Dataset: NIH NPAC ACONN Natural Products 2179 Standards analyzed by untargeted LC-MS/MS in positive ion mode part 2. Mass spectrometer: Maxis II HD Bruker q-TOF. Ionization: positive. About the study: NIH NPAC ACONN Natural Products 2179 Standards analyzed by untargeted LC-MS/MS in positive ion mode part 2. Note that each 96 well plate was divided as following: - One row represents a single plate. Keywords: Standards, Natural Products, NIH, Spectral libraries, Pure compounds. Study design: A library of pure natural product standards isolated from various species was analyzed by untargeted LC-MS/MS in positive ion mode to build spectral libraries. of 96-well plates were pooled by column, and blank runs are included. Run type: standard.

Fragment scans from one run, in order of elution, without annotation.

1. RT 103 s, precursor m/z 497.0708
275.016/100|265.032/72|
293.025/53|299.034/47|
181.007/47|157.011/43|
193.011/40|257.022/40|
215.012/38|249.039/35|
497.072/32|317.025/32|
183.025/32|283.044/28

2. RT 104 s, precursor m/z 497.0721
275.019/100|181.012/61|
265.033/49|293.026/47|
257.021/46|341.048/39|
299.031/34|207.029/33|
239.012/30|215.011/29|
497.067/29|283.042/28|
249.030/27|197.040/26

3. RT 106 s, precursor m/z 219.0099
159.008/100|143.984/70|
140.997/33|143.932/18|
99.000/13|120.941/10|
201.000/10|140.015/9|
150.959/8|122.987/8|
125.972/8|120.982/7|
117.017/7|152.918/6

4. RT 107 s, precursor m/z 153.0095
97.007/100|140.980/47|
78.997/33|141.014/31|
123.006/22|110.019/22|
104.994/17|118.015/15|
104.956/11|108.992/11|
139.003/10|79.021/10|
131.015/9|118.994/8

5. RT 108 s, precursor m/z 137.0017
95.008/100|95.998/74|
86.992/68|104.014/45|
77.987/23|86.001/17|
76.997/12|97.004/9|
99.007/8|102.950/7|
87.991/6|105.002/5|
116.004/5|117.001/5

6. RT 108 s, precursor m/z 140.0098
97.007/100|80.992/87|
78.997/56|99.002/55|
124.962/39|125.973/36|
109.017/32|124.991/26|
108.965/22|112.921/20|
76.961/20|116.967/19|
123.979/18|136.974/15

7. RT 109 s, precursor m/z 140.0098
97.008/100|99.005/46|
124.966/39|88.991/24|
110.010/20|125.004/16|
110.120/13|79.990/9|
96.003/9|118.012/8|
119.012/7|118.990/6|
108.969/6|123.972/6

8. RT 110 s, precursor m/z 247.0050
159.008/100|186.928/89|
187.001/75|143.011/38|
153.896/31|140.997/30|
168.991/29|171.906/26|
143.983/21|168.920/18|
109.977/16|90.902/15|
157.011/14|189.916/14

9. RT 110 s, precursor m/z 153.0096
97.008/100|78.996/65|
123.006/53|141.014/53|
140.980/46|104.995/44|
79.020/28|141.988/25|
110.018/24|101.013/23|
88.993/20|72.935/18|
114.993/17|108.989/16

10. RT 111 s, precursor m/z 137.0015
95.008/100|95.998/77|
86.992/67|104.014/40|
86.002/27|125.010/25|
77.987/17|116.003/13|
99.005/11|88.000/9|
77.000/9|87.925/9|
76.950/8|94.060/7

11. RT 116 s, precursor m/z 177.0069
95.009/100|104.014/53|
96.004/32|86.003/30|
116.005/29|117.003/17|
86.995/17|147.005/13|
105.012/12|126.010/9|
125.011/9|118.000/8|
108.995/7|97.003/7

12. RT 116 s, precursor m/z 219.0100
159.007/100|143.982/40|
219.012/12|99.003/11|
140.999/9|201.002/9|
158.953/7|160.012/7|
142.983/6|157.014/5|
91.054/5|152.969/4|
123.977/4|72.937/4

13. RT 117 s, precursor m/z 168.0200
108.017/100|100.000/70|
101.998/59|138.018/52|
101.008/23|102.970/14|
92.993/14|100.986/11|
138.993/9|78.013/9|
118.998/9|80.007/9|
134.956/9|91.983/9

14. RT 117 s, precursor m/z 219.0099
159.006/100|143.983/37|
97.004/16|219.013/16|
140.997/16|158.957/10|
122.986/9|99.001/8|
125.973/8|78.995/5

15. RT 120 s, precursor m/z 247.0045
159.007/100|186.927/53|
171.904/51|187.002/50|
168.918/41|153.894/34|
143.983/34|143.012/31|
168.991/25|125.001/22|
90.903/19|189.911/12|
140.996/9|97.009/7

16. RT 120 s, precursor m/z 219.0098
159.007/100|143.984/51|
99.006/15|143.928/14|
158.953/13|140.997/12|
201.001/11|125.975/11|
134.956/9|142.977/4

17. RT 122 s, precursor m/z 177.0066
95.009/100|104.014/39|
96.007/37|116.005/23|
86.003/22|125.011/16|
105.012/15|86.994/12|
117.004/12|147.006/7|
118.000/7|126.010/7|
107.998/6|76.998/6

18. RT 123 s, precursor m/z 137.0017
95.008/100|86.993/72|
95.999/57|104.014/37|
86.003/18|77.990/18|
97.004/12|116.004/10|
77.000/6|78.024/4|
94.986/4|87.988/4|
85.988/4|118.949/4

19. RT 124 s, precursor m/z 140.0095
97.008/100|99.004/80|
124.963/25|133.997/15|
126.977/13|127.949/12|
104.957/11|78.996/11|
101.992/11|127.994/10|
110.011/10|117.011/9|
90.984/8|98.984/7

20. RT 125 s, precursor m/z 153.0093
97.009/100|78.996/54|
140.979/40|101.014/39|
141.014/35|123.008/30|
104.995/24|104.962/22|
110.018/22|118.017/17|
123.981/12|88.990/9|
122.975/8|109.013/8

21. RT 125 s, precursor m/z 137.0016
95.008/100|86.992/88|
95.998/76|104.016/32|
86.005/31|77.988/18|
87.998/15|116.006/14|
97.002/11|105.009/7|
76.987/7|76.999/5|
89.018/5|71.006/4

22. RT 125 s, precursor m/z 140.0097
99.005/100|97.007/81|
124.966/15|78.992/14|
90.991/13|78.960/12|
126.998/11|122.955/10|
101.991/9|106.992/9|
109.979/9|93.987/8|
80.989/8|103.000/7

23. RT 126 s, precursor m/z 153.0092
97.007/100|104.996/47|
78.996/41|118.018/38|
104.959/31|140.977/27|
141.014/24|79.021/24|
108.990/21|110.017/15|
101.017/13|78.979/12|
88.992/11|139.003/10

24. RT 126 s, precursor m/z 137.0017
86.993/100|95.998/77|
95.009/73|104.014/71|
116.005/44|86.000/29|
77.987/26|99.002/12|
87.996/11|97.001/7|
122.040/7|96.026/7|
120.963/5|81.972/5

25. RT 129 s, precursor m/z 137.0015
95.998/100|95.009/94|
104.015/77|86.993/51|
86.003/33|77.989/28|
125.012/21|116.008/12|
77.975/9|76.997/9|
107.990/7|87.974/7|
107.005/7|103.977/6

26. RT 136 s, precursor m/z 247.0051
159.007/100|187.001/79|
186.928/72|168.991/58|
143.983/52|171.905/48|
143.012/41|125.001/25|
153.895/23|168.919/21|
140.992/17|189.912/14|
90.905/11|125.972/10

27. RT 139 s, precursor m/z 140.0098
99.003/100|97.007/65|
124.965/49|78.997/33|
79.020/29|108.969/23|
125.001/21|80.992/21|
118.994/17|110.008/17|
95.998/16|98.003/15|
108.011/14|88.991/12

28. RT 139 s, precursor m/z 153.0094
97.008/100|141.017/50|
78.997/41|140.980/33|
123.008/30|110.019/24|
101.012/14|139.000/14|
79.023/14|141.987/13|
106.973/12|109.010/11|
150.952/10|115.017/9

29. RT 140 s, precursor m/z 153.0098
97.008/100|141.016/44|
109.012/40|78.996/38|
140.980/30|139.001/30|
110.018/29|101.015/20|
104.999/19|141.989/14|
90.982/13|114.005/13|
108.989/11|126.998/10

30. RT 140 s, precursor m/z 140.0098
97.007/100|99.005/42|
78.997/32|124.965/21|
117.013/20|88.993/17|
106.975/10|80.991/9|
106.992/8|110.088/8|
90.985/7|78.978/7|
76.966/6|127.002/6

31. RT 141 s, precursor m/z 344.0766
344.078/100|270.042/79|
284.055/68|269.031/54|
326.069/10|271.038/9|
224.030/7|300.086/6|
267.051/6|256.060/6|
241.041/5|142.950/5|
327.066/4|252.032/4

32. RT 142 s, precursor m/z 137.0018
95.009/100|86.992/73|
95.998/73|104.014/66|
86.004/30|77.986/24|
116.006/15|87.930/11|
97.005/10|88.001/7|
76.996/6|102.950/6|
107.001/6|88.942/5

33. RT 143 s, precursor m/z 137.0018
95.999/100|95.009/98|
86.992/89|104.014/58|
77.987/38|86.003/34|
116.005/22|76.996/12|
125.010/10|97.004/10|
95.070/10|87.928/7|
118.950/7|74.012/7

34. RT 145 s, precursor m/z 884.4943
884.500/100|866.484/3|
414.341/2|882.486/2|
98.098/1|738.450/1|
867.497/1|415.344/1|
127.049/1|542.137/1|
396.334/1|866.390/1|
549.136/1

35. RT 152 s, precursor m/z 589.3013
131.049/100|147.044/54|
106.066/48|278.118/41|
148.076/40|130.089/40|
128.072/35|174.076/31|
164.072/31|236.124/30|
163.074/29|121.064/28|
190.086/27|157.019/26

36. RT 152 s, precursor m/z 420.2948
420.296/100|229.144/58|
109.103/22|288.180/18|
142.124/17|160.135/12|
306.191/11|196.134/10|
173.117/9|155.105/8|
402.292/7|367.253/6|
377.157/6|262.218/6

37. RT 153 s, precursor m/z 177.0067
95.009/100|104.014/51|
96.006/38|86.003/28|
116.006/22|118.000/16|
117.005/15|105.012/14|
125.010/10|86.994/9|
147.005/9|126.010/7|
146.008/7|76.997/6

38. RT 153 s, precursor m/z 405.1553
130.066/100|146.062/14|
211.995/12|170.059/11|
284.098/9|132.048/9|
285.107/8|159.006/7|
131.066/7|134.060/7|
130.040/7|187.088/6|
133.099/6|332.753/6

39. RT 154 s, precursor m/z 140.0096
99.004/100|97.009/90|
78.998/50|124.964/38|
80.991/26|125.974/18|
93.987/13|128.006/12|
132.859/11|97.994/10|
101.988/10|109.967/9|
110.987/9|119.017/9

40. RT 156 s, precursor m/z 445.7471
445.749/100|98.095/16|
398.345/15|399.344/4|
99.099/3|126.130/3|
380.335/3|271.066/3|
71.049/2|145.101/2|
201.149/2|105.068/2|
427.358/1|157.105/1

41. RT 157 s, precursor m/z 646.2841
646.292/100|244.061/14|
200.071/6|618.300/4|
245.065/3|383.126/3|
256.064/2|212.069/2|
257.068/2|574.307/2|
339.133/2|519.226/2|
445.756/2|619.301/2

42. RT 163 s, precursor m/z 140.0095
99.002/100|97.005/74|
124.969/38|117.014/30|
101.993/30|124.952/15|
109.999/13|96.967/12|
125.973/12|127.003/11|
88.991/10|109.976/10|
118.996/9|78.998/9

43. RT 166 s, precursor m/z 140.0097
97.008/100|124.965/44|
99.003/42|78.997/23|
122.974/19|80.992/19|
101.015/12|88.990/12|
118.994/12|101.000/11|
110.015/9|109.012/9|
123.980/9|78.963/9

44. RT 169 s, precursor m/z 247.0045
159.007/100|187.002/88|
171.902/67|186.928/63|
143.984/47|143.013/46|
153.894/44|140.996/30|
125.001/28|168.992/27|
168.918/22|189.916/17|
90.902/17|125.971/11

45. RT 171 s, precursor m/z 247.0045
159.006/100|186.928/76|
187.001/72|171.904/51|
143.012/50|143.983/37|
168.991/34|125.001/30|
168.917/27|153.894/22|
140.995/16|125.975/12|
189.914/11|90.902/7

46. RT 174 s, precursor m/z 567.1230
279.062/100|148.039/73|
176.031/17|120.044/14|
149.044/12|280.068/11|
261.049/11|133.027/6|
194.049/6|146.023/5|
121.030/5|232.056/4|
271.065/4

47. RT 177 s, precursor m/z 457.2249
79.021/100|197.131/28|
343.185/16|311.168/15|
253.125/12|163.077/12|
271.134/12|105.068/12|
303.167/11|265.164/11|
143.087/11|195.113/11|
257.156/11|107.082/11

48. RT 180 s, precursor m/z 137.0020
86.993/100|95.008/82|
96.000/67|116.005/39|
77.985/24|86.003/22|
104.015/20|125.012/10|
87.996/8|76.996/7|
105.001/6|87.929/6|
71.005/4

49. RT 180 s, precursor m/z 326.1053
134.980/100|152.988/88|
178.161/74|79.020/65|
103.054/60|188.921/49|
104.062/44|212.993/44|
130.065/42|223.071/41|
211.028/40|189.919/38|
171.002/34|175.043/34

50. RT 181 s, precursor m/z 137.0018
86.991/100|95.009/84|
95.997/81|104.014/57|
77.987/28|86.004/21|
106.999/13|125.013/12|
76.998/9|116.001/7|
70.092/5|98.007/5|
108.012/5|103.984/4

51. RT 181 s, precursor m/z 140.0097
93.981/100|124.962/62|
97.009/59|99.010/50|
119.015/45|88.985/45|
116.998/44|125.973/38|
96.989/33|110.059/32|
98.993/28|120.987/23|
129.964/21

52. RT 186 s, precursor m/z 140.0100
99.004/100|97.007/85|
78.995/31|122.985/30|
125.973/30|88.992/27|
118.017/27|110.011/25|
119.015/24|124.969/18|
122.967/18|117.009/17|
107.947/17|126.947/12

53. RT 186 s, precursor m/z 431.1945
392.190/100|392.688/42|
195.005/30|393.188/23|
116.987/18|98.977/18|
237.032/13|123.044/12|
158.996/12|237.015/11|
119.083/11|271.167/11|
173.132/11|204.178/10

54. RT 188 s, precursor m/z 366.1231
249.065/100|366.125/64|
130.029/37|221.072/23|
91.054/10|250.069/10|
146.024/8|323.114/4

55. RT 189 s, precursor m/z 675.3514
675.358/100|120.044/61|
231.113/54|203.118/42|
100.113/39|128.108/25|
564.287/20|84.079/16|
366.151/13|156.103/12|
358.211/11|232.117/11|
138.056/11|204.124/11

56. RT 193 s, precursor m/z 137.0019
95.998/100|86.992/81|
95.009/80|104.015/40|
86.004/30|77.988/22|
97.001/17|125.012/10|
87.929/9|87.998/9|
99.006/7|103.996/7|
116.004/5|120.969/4

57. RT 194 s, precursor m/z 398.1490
146.061/100|249.066/65|
398.147/43|292.104/42|
91.053/29|132.080/24|
323.117/23|130.027/23|
248.082/22|268.055/21|
293.113/19|220.070/18|
311.113/17|147.064/17

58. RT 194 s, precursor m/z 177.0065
95.009/100|104.014/58|
86.003/37|96.005/25|
86.999/19|117.004/18|
116.007/17|126.011/16|
97.006/13|125.013/13|
105.013/11|117.999/8|
76.998/8|87.995/7

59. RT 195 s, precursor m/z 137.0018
86.992/100|95.009/93|
95.998/69|104.015/58|
77.988/25|86.003/14|
105.004/9|87.929/9|
71.006/6|116.994/6|
116.004/6|76.997/6|
78.994/4

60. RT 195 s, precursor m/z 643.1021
285.076/100|547.138/97|
245.054/75|271.059/73|
564.140/35|303.086/31|
286.079/20|548.140/17|
272.063/15|565.139/10|
246.058/9|132.045/9|
270.048/8|289.069/8

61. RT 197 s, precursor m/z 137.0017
86.993/100|95.010/71|
104.014/59|95.999/55|
77.988/47|102.952/22|
107.002/13|87.926/12|
89.125/12|99.004/11|
97.007/10|77.878/10|
100.939/9|117.002/8

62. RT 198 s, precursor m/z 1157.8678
402.123/100|408.121/51|
420.133/48|417.125/30|
403.125/13|597.693/11|
399.115/10|409.122/10|
598.189/8|418.129/7|
421.135/6|606.691/5

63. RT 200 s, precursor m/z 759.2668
380.140/100|132.081/54|
91.054/24|381.143/21

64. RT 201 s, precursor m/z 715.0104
555.105/100|587.128/94|
569.118/38|311.054/23|
325.069/21|556.109/21|
299.063/18|173.071/17|
470.086/15|277.082/15|
588.136/13|285.077/12|
271.060/11|572.105/11

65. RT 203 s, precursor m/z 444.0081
363.039/100|259.071/33|
345.027/32|423.044/31|
245.054/31|277.082/30|
271.063/23|190.050/22|
231.016/21|319.046/21|
244.047/21|249.091/18|
218.047/15|131.036/15

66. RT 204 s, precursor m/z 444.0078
363.040/100|277.082/39|
259.074/38|423.045/32|
319.048/30|245.058/26|
244.048/22|345.026/20|
231.019/19|190.047/17|
297.141/16|381.050/15|
177.037/15|194.997/14

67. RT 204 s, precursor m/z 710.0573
277.082/100|285.076/20|
249.087/19|245.055/15|
404.970/12|276.072/11|
278.083/11|277.028/10|
259.071/9|262.056/9|
261.050/8|564.139/7|
547.129/7|244.048/6

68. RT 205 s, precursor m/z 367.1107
319.107/100|132.044/98|
291.113/47|292.119/34|
160.038/28|320.111/15|
234.092/15|150.055/12|
145.027/9|133.048/8|
201.063/7|131.035/6|
237.064/5|228.053/5

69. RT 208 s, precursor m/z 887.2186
455.109/100|361.117/83|
456.110/21|362.119/13|
457.104/8|407.102/8

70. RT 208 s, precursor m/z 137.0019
86.993/100|95.009/94|
95.999/55|104.014/26|
86.003/16|77.986/12|
116.007/9|78.993/8|
76.997/7|108.011/7|
70.982/6|97.001/5|
87.926/4|88.001/4

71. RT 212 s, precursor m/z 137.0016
86.993/100|95.008/77|
104.014/46|95.998/42|
77.988/29|86.003/23|
116.005/20|97.004/12|
98.001/8|86.057/7|
95.956/6|87.926/6|
78.044/5

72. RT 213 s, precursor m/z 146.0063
86.992/100|134.924/61|
116.009/52|77.989/48|
95.006/43|86.003/42|
95.997/42|88.964/32|
109.960/29|117.972/25|
117.910/24|128.055/24|
136.922/23|120.967/23

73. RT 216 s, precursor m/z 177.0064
95.009/100|104.014/56|
86.004/42|116.006/33|
96.002/23|97.004/14|
147.006/13|105.012/13|
126.010/11|117.003/10|
86.998/9|118.002/8|
76.996/7|146.006/7

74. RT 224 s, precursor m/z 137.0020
95.009/100|95.998/68|
104.015/46|86.993/39|
77.987/27|86.003/25|
116.006/11|76.997/8|
87.996/8|99.008/8|
78.978/6|97.004/5|
69.988/5|87.929/4

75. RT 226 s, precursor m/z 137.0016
86.993/100|96.000/92|
95.010/89|77.987/46|
86.003/30|104.016/15|
109.989/15|125.012/14|
78.994/12|116.007/12|
97.004/11|79.018/8|
87.927/7|98.986/6

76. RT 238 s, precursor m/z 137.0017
95.009/100|86.993/78|
96.001/58|104.015/54|
86.003/23|77.987/20|
73.976/14|78.986/13|
97.001/13|116.004/9|
85.983/8|91.986/7|
106.998/7|102.951/7

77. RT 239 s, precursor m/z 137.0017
95.998/100|86.992/81|
95.009/79|104.013/51|
86.004/39|97.004/21|
77.988/20|116.007/13|
78.994/7|105.006/6|
87.996/6|99.005/5|
79.978/5|98.021/4

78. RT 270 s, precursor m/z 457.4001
240.233/100|457.404/31|
128.072/17|241.234/10|
345.276/9|240.198/7|
146.081/7|95.087/7|
226.210/5|183.174/5|
86.060/4

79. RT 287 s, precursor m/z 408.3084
250.178/100|221.177/28|
206.153/21|94.027/19|
266.173/19|251.181/11|
178.117/10|108.043/9|
248.154/8|164.107/7|
137.080/6|179.124/6|
97.101/6|236.120/6

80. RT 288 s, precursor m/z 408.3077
250.178/100|178.120/21|
221.174/15|126.056/14|
149.135/13|94.026/13|
122.064/12|206.153/12|
207.061/10|279.213/9|
150.090/9|182.015/8|
95.034/8|251.183/7

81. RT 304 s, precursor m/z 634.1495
634.155/100|227.041/3|
358.076/3|301.053/2|
223.066/2|271.002/2|
284.027/2|73.044/1|
508.000/1|359.082/1|
298.007/1|372.172/1|
226.048/1|286.021/1

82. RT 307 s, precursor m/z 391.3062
391.308/100|79.020/11|
117.074/3|97.031/2|
332.305/1|244.006/1|
81.016/1|146.959/1|
374.241/1|115.060/1|
151.153/1|147.102/1|
259.022/1|80.021/1

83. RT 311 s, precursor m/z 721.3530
721.359/100|587.285/2|
561.259/1|644.941/1|
145.125/1|586.918/1

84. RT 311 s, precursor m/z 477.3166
477.319/100|365.196/18|
283.821/5|81.034/5|
200.061/4|83.048/3|
226.921/3|279.236/3|
152.950/3|73.021/3|
182.998/3|402.195/3|
294.243/3|230.017/3

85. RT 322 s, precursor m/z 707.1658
707.175/100|371.155/2|
358.069/2|225.059/2|
227.039/1|357.071/1|
301.027/1|540.339/1|
91.056/1|299.071/1|
374.103/1|283.059/1|
299.048/1|224.061/1

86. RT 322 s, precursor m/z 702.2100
355.072/100|299.062/95|
225.043/69|285.009/67|
371.103/58|223.063/42|
359.026/41|300.066/31|
429.090/31|445.122/27|
91.057/26|167.056/22|
297.084/21|73.046/21

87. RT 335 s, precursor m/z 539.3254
497.285/100|539.326/57|
498.285/23|499.274/23|
282.282/20|283.287/19|
371.164/19|299.309/7|
291.118/6|497.225/5|
521.511/5|498.241/5|
373.165/5|300.309/5

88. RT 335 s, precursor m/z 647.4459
647.453/100|535.327/14|
423.191/3|517.315/3|
536.327/2|135.084/1|
405.178/1|574.095/1|
537.333/1|505.775/1|
623.189/1|160.996/1|
423.147/1

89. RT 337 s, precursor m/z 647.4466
647.453/100|535.329/12|
423.195/3|536.329/3|
588.554/2|517.311/2|
405.187/1|537.301/1|
102.063/1|645.446/1|
395.344/1|190.903/1|
579.235/1|103.041/1

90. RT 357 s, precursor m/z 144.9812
121.966/100|131.961/21|
98.950/10|85.932/7

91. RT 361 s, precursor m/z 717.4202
497.281/100|717.429/65|
498.288/27|151.113/11|
441.216/10|193.160/10
